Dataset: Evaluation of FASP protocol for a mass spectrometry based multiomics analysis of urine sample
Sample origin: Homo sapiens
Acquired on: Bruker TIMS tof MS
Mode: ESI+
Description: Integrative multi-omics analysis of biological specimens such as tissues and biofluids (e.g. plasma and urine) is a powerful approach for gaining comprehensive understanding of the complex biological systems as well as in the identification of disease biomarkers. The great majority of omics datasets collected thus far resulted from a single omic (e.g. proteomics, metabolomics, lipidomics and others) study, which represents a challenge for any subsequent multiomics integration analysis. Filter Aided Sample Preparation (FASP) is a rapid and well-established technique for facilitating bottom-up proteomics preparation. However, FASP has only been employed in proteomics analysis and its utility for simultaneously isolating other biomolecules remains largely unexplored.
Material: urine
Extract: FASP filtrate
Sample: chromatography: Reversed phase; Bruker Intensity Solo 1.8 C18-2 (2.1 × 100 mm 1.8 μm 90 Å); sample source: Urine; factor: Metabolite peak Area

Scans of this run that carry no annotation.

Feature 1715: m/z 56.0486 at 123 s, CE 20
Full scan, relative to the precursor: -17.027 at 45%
55.9346 100

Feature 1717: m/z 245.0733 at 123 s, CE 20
41.0386 37
43.0171 23
53.0381 30
54.0332 71
55.0170 100
56.0485 30
58.0648 20
61.0276 34
65.0378 33
68.0490 16
70.0643 25
82.0280 27
82.0643 14
125.0331 54
151.0476 18
155.0434 66
163.0492 25
166.0466 14
167.0432 58
179.0430 21
191.0428 54
209.0530 32

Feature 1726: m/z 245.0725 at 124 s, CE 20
41.0375 20
43.0170 41
53.0381 24
54.0329 69
55.0171 77
56.0488 37
57.0328 28
58.0643 19
65.0379 35
68.0489 59
69.0329 15
70.0642 33
82.0281 35
125.0330 100
148.0373 28
151.0500 15
155.0437 75
163.0478 46
167.0428 45
179.0421 27
191.0443 59
209.0535 24

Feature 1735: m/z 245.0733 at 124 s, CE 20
43.0174 31
44.0487 30
54.0334 79
55.0170 100
55.0533 21
56.0488 24
61.0273 23
65.0379 33
68.0483 54
70.0644 26
82.0274 59
120.0422 25
125.0329 80
148.0372 25
151.0488 16
155.0426 55
163.0482 62
166.0471 26
167.0419 38
179.0432 37
191.0423 96
209.0526 21

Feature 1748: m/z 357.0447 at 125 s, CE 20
42.0336 14
43.0286 14
43.0537 19
44.0493 44
45.0437 28
70.0639 12
96.0442 15
98.0958 14
114.0644 100
124.0738 16
129.0570 14
129.0999 28
130.0572 13
142.0833 15
156.0743 12
168.1107 12
175.1172 21
183.0807 14
217.1514 11
225.0155 13
227.1133 16
229.2049 12

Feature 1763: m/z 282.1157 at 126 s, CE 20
45.0327 3
55.0173 2
57.0328 3
57.0439 3
109.0492 5
119.0336 3
133.0485 3
150.0753 100
151.0764 5

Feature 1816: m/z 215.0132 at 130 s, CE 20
42.0336 8
44.0491 7
57.0570 5
70.0640 5
72.0799 100
73.0837 7
128.0686 2

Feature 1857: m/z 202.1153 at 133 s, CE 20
41.0382 28
41.0452 11
43.0185 14
43.0550 22
44.0137 10
46.0646 100
47.0713 14
53.0024 9
56.0475 13
57.0684 12
62.0593 26
67.0538 18
70.0648 78
71.0490 17
71.0600 40
72.0432 10
102.0898 9
110.0557 13
115.0380 11
130.0507 17
140.0685 15
202.1126 11

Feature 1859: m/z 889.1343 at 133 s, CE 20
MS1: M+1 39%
152.0064 2
169.0334 100
170.0368 9
337.0582 21
338.0610 5
361.0572 14
363.0632 3
505.0874 9
506.0886 3
529.0846 3
673.1136 6

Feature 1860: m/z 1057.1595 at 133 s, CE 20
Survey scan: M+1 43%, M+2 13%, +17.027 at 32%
169.0332 100
170.0361 6
337.0593 42
338.0614 4
361.0568 11
505.0857 25
506.0832 3
529.0833 10
553.0826 2
673.1134 5

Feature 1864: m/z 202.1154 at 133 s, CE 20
41.0382 42
43.0297 8
43.0531 12
44.0503 18
45.0331 8
46.0646 100
55.0331 8
56.0364 12
57.0698 15
58.0644 9
62.0587 19
68.0475 15
70.0639 34
71.0482 12
71.0592 57
72.0635 9
84.0434 11
102.0895 9
112.0739 7
114.0524 10
140.0681 9
186.0756 10

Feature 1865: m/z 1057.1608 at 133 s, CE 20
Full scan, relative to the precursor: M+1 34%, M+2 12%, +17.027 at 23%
169.0329 100
170.0364 5
337.0590 37
338.0607 7
361.0572 13
505.0862 21
506.0872 5
529.0818 11
530.0876 4
673.1141 4

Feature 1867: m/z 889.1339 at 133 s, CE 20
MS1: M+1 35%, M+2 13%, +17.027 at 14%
169.0326 100
170.0380 6
175.0207 3
337.0592 14
338.0601 3
361.0561 12
362.0575 3
505.0844 6
529.0873 3

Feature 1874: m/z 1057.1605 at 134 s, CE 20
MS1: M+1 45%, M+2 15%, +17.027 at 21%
169.0334 100
170.0353 5
337.0587 41
338.0616 6
361.0592 12
505.0869 23
506.0877 3
529.0856 9
673.1124 5

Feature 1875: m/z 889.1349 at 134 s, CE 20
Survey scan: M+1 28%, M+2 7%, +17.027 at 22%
169.0332 100
170.0331 2
337.0582 16
338.0623 8
361.0575 15
505.0883 6
673.1104 5

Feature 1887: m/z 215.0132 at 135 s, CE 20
44.0494 8
57.0568 2
70.0638 6
72.0799 100
73.0830 6

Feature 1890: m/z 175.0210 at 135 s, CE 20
41.0389 25
43.0169 80
44.0117 8
55.0168 11
56.0111 21
61.0262 18
68.9963 100
111.0047 14
114.0518 10
139.0120 12
157.0125 11

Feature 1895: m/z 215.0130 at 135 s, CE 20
42.0332 3
44.0486 10
70.0641 3
72.0799 100
73.0832 11

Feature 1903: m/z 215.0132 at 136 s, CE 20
42.0332 5
44.0500 2
70.0638 4
72.0798 100
73.0832 5

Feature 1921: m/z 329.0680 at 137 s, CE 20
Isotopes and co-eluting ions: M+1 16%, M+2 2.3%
65.0122 2
86.0595 4
92.0234 3
94.0385 3
114.0536 2
119.0360 6
120.0177 2
123.0524 3
129.1370 3
130.0641 4
136.0723 3
137.0441 100
138.0479 3
145.0757 3
154.0840 8
183.9874 5
195.1213 3
210.0904 3
217.1266 4
312.1481 3

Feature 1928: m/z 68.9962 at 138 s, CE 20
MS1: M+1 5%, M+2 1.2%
40.5831 10
41.0018 100
41.0129 30
45.6195 10
49.4361 10
57.5447 10
68.9943 61

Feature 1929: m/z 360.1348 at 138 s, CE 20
43.0284 6
55.0289 2
56.0488 9
126.0281 11
141.0385 10
152.0066 13
169.0333 100
170.0367 3

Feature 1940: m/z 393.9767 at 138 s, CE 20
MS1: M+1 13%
42.0337 63
54.0456 100
55.9315 24
61.9750 13
74.0177 13
102.9473 69
116.0922 13
126.0586 13
129.9706 79
132.0435 54
137.0460 43
144.0610 61
147.9808 36
155.9490 82
168.9777 57
173.9586 48
189.0037 61
195.0716 52
201.9531 72
213.0690 57
244.0561 55
285.9769 43

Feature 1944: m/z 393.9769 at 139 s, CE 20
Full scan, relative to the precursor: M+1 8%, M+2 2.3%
48.0164 12
71.9523 42
106.9418 75
114.0620 53
129.9729 39
130.0644 49
131.9501 14
137.0419 47
145.9645 100
168.0905 12
187.9356 47
191.9836 39
201.0727 74
204.0807 35
219.9745 49
240.8107 12
253.7507 12
258.0804 12
278.0406 12
278.2609 12
289.1216 32
319.9736 18

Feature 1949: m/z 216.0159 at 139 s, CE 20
42.0334 17
42.0459 3
44.0488 7
55.0179 3
57.0564 8
70.0643 4
72.0797 100
73.0832 2
74.0583 2
132.0091 4
158.0817 3

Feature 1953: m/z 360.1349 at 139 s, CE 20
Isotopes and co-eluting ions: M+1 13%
43.0284 6
55.0280 4
56.0492 28
98.0333 4
126.0282 13
139.0495 2
141.0385 18
152.0069 11
169.0335 100
170.0376 7
223.0695 3
270.1048 4

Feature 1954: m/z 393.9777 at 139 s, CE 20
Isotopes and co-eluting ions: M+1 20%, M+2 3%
61.0394 90
84.9218 15
90.9459 100
93.0322 15
117.0119 15
137.0435 98
141.9702 85
153.9592 15
161.0919 69
167.9846 56
173.9583 74
191.0573 15
191.9687 76
218.0903 55
240.0963 44
246.1818 15
269.9470 58
283.8204 15
288.0094 44
293.0667 15
345.9099 15
360.1257 76

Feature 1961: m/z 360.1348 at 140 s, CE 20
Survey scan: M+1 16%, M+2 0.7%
43.0283 4
44.0119 2
55.0288 4
56.0488 21
124.0135 2
126.0277 5
141.0392 13
152.0064 12
169.0330 100
169.0586 3
170.0367 3
270.1042 2

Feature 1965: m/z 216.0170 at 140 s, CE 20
41.0378 5
42.0333 9
44.0500 10
57.0581 4
58.9942 2
70.0628 3
72.0800 100
73.0814 4

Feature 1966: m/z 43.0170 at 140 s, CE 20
41.4285 14
43.0174 100

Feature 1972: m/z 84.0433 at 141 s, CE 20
41.0268 25
41.0349 6
42.9310 6
55.0167 31
55.0547 73
56.0482 100
56.8279 6
66.3557 6
67.0555 44
67.8104 6
68.0046 6
71.7994 6
72.5257 6

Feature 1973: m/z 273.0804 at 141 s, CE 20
41.0371 11
43.0176 19
43.0535 22
56.0477 13
60.0539 14
68.0494 32
70.0295 16
70.0652 14
70.9972 17
84.0794 29
85.0274 12
85.0824 13
109.0264 15
110.0593 18
130.0471 44
137.0441 100
137.0699 11
138.0446 13
165.0715 10
192.0639 19
210.1087 16
238.0678 35

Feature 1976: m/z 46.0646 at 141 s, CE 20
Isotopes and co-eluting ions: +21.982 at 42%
44.3262 100

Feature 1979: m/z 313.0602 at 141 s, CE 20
43.0291 19
45.0325 47
55.0178 52
58.0273 43
68.0498 39
70.0708 34
89.0598 39
105.0359 37
123.0657 43
138.0894 100
139.0457 33
139.0848 45
151.0556 37
157.9717 33
163.0824 37
203.0720 29
221.0858 33
270.1406 43
276.0836 34
313.0615 48

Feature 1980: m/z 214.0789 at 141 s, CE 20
42.0334 9
42.0456 6
43.0167 4
43.0531 7
44.0490 13
45.0331 2
56.0491 11
70.0632 34
71.0673 4
72.0063 2
72.0800 100
82.0623 6
123.0767 3
168.1104 8
195.1083 5

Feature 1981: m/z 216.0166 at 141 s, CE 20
42.0327 5
44.0495 8
56.0476 4
72.0797 100
73.0823 3
84.0438 3
106.0272 4
122.0426 2
156.0632 2

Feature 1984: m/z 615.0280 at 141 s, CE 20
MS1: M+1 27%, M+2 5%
57.9160 5
90.9804 5
124.9912 47
161.1218 5
168.9788 60
182.9250 5
196.1483 5
230.9771 21
242.1394 5
285.6875 5
293.9930 5
297.3659 5
307.9612 5
313.0593 27
360.1758 20
376.6557 5
389.1729 5
404.9949 51
423.0025 100
424.0097 18
428.3488 5
463.8149 6

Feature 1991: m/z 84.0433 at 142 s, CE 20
41.0379 18
42.0338 22
44.0775 3
53.0376 12
56.0484 100
56.6853 5
57.2208 3
60.0891 3
69.0314 13
69.0549 11

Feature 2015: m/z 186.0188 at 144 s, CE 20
47.1836 17
53.8560 17
55.8417 17
57.0340 90
58.9937 67
67.4769 17
68.3888 17
69.0782 71
70.0643 65
79.7989 17
81.2742 17
84.0437 40
84.6121 17
84.7522 29
84.8677 33
112.0189 87
118.0390 75
126.0888 100
158.0934 65
160.6553 19
186.0220 73

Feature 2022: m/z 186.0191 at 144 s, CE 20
51.9382 72
56.0497 100
57.0331 100
57.0685 91
58.9925 100
85.1740 17
93.4572 17
94.5284 17
100.6814 17
120.3404 17
186.0186 91

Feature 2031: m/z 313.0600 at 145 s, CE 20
43.2039 12
55.0181 49
57.0688 100
72.0792 36
94.0615 58
111.0064 34
138.0881 52
139.0916 39
167.0894 52
187.0700 32
194.0624 34
198.0300 46
234.9933 25
251.0310 50
257.1439 34
276.0921 29
313.0622 55

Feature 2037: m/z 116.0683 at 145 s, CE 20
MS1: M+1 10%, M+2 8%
50.6927 19
55.0189 70
71.0463 100
71.2889 19
74.8462 19
89.3700 19
96.9505 19
107.5281 19

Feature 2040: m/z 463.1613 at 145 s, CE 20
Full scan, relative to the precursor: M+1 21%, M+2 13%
52.0626 5
129.0425 5
129.0638 27
132.0100 100
148.1103 32
149.1144 40
195.0230 19
195.9546 5
196.0250 5
204.0851 27
205.1326 22
211.1404 46
212.1436 13
252.9404 25
271.1595 15
272.0226 52
279.9735 15
283.2643 17
312.1237 21
342.0445 23
342.1416 85
342.1667 6

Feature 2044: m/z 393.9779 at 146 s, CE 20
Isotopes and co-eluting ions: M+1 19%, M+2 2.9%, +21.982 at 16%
55.9358 47
69.0014 49
115.1131 16
127.0365 62
127.9770 42
130.0476 72
145.9629 100
164.0535 28
169.0553 79
189.9942 12
196.8710 12
204.0809 30
210.0653 12
225.0688 46
249.0928 42
257.2478 12
264.1300 45
286.0277 12
294.0092 12
301.0225 70
305.7104 16
314.1259 34

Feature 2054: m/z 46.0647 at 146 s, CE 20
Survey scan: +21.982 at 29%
40.2633 100

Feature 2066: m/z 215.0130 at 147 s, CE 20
42.0335 3
43.0166 3
44.0494 5
45.0519 5
46.0282 2
46.0654 2
57.0317 2
57.0575 4
72.0797 100
73.0831 7
84.0797 6

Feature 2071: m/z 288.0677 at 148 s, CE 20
42.9956 20
53.0023 25
56.0476 23
60.0552 15
60.0803 24
70.0271 16
70.0651 25
86.0597 11
97.0219 13
112.0381 100
114.9452 21
116.0703 15
126.0636 17
128.0513 19
130.0476 17
142.0663 12
155.0789 16
155.9705 18
159.0298 34
160.0944 19
207.0777 13
224.1271 16

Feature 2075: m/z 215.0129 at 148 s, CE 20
42.0328 29
43.0174 19
44.0492 32
46.0645 9
56.0134 6
56.0494 20
70.5616 3
71.0689 7
72.0800 100
72.1163 7
74.0217 8
84.0794 10
116.1087 7
139.0859 6
168.1118 12
181.0700 7
186.0223 5

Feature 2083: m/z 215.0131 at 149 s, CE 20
41.0380 7
42.0332 30
43.0171 17
43.0411 9
44.0504 16
72.0798 100
72.8427 2
73.0825 11
100.0737 5
136.0737 8
141.0178 2

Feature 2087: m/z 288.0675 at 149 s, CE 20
41.0384 36
42.0451 13
44.0121 22
53.0382 29
57.0331 33
70.0648 27
73.0272 21
85.0352 25
86.0949 17
107.0601 24
112.0371 100
113.0222 17
116.0669 18
128.0251 14
130.0496 15
145.0466 18
150.0568 24
173.0889 15
178.0492 15
214.5373 13
224.0566 15
229.1147 13

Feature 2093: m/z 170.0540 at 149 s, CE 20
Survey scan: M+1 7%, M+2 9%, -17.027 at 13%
44.9784 18
53.0389 67
69.0326 84
70.0388 84
142.0430 100
148.0398 18

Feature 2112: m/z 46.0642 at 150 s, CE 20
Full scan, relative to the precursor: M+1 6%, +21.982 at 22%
44.7731 100

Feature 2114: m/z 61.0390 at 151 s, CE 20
60.4307 100
61.0579 100

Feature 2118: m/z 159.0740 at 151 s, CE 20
41.0377 18
43.0549 17
46.0667 37
47.0544 21
51.1660 4
53.1696 3
55.0527 92
55.0656 24
56.0504 7
56.9418 18
57.0332 66
60.0537 6
61.4961 7
69.0702 27
70.0645 100
71.0596 13
82.0281 22
86.0961 17
100.0747 19

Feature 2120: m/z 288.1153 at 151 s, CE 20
43.0534 27
45.0324 33
60.0796 45
67.0400 47
67.0602 24
70.0632 55
73.0296 43
84.0797 29
110.0594 22
112.0377 100
112.9905 45
113.0322 27
113.0409 61
119.0575 21
127.0503 27
130.0487 48
139.0384 25
143.0828 22
192.0103 22
206.0458 34
207.0732 23
253.0099 22

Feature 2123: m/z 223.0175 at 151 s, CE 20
40.5891 7
43.0411 39
45.0339 54
45.0423 9
55.0171 50
55.0234 24
55.0537 89
56.0487 100
58.9939 82
74.0041 40
74.0175 34
76.0201 40
102.0403 25
112.0370 44
113.0688 20
122.0249 48
132.0646 17
133.0624 30
145.0739 30
177.0699 18
178.0056 15
178.0490 31

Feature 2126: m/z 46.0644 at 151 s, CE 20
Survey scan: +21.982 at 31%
41.1397 21
44.0475 100

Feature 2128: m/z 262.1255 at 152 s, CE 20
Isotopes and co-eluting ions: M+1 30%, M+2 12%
43.0182 73
44.0496 46
45.0595 29
46.0355 44
46.0649 63
47.0690 46
53.0388 35
55.0170 28
56.9465 6
57.0338 57
59.0557 24
60.0794 37
73.0648 33
85.0281 100
86.0596 48
144.0983 28
146.0012 31
169.9884 27
202.0161 30
204.0383 7
215.1388 25
218.1327 35

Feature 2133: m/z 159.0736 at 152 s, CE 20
41.0448 38
43.0283 100
43.0530 100
44.0138 27
46.0650 98
46.1915 14
53.0376 42
55.0538 64
56.0477 36
58.0642 34
60.0529 17
70.0658 49
70.0827 34
82.9863 7
89.6674 7
102.6305 7
113.1810 7
113.4487 7
117.3760 7
121.3910 7
135.7130 7
140.0149 31

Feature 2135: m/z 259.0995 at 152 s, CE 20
43.0178 17
45.0324 22
55.0172 93
55.0287 14
55.1311 10
66.0562 22
84.0417 23
84.0809 27
94.0372 23
96.0533 17
101.0685 22
110.0327 100
123.0976 26
127.0609 57
130.0478 19
153.0458 20
171.0849 13
176.1186 22
184.0729 21
194.0804 15
196.1082 11
214.1093 17

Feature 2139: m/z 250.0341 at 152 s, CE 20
44.0129 9
44.9810 14
46.0654 10
54.0338 10
55.0170 10
58.9944 100
59.9928 9
61.0029 9
70.9969 7
100.0386 9
132.0652 10
140.0155 16
140.9973 17
158.0244 10
158.0802 10
160.9881 8
164.0502 11
186.0193 83
188.0149 11
204.0300 22
233.0284 9
250.0341 9

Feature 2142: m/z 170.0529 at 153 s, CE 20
41.3638 6
42.0369 54
43.0269 43
45.0322 6
52.5719 6
57.2767 6
57.4958 6
61.8563 6
67.2704 6
68.5683 6
69.0328 22
70.0649 100
76.7730 6
77.3138 6
100.0733 27
141.0436 26
143.0741 48

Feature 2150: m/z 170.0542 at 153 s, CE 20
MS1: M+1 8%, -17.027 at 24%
42.0357 100
43.0187 74
44.9784 90
48.0077 12
53.0196 12
70.0391 51
78.0327 68
85.0029 12
91.9665 12
92.0524 12
96.0920 12
98.0431 76
152.0073 36
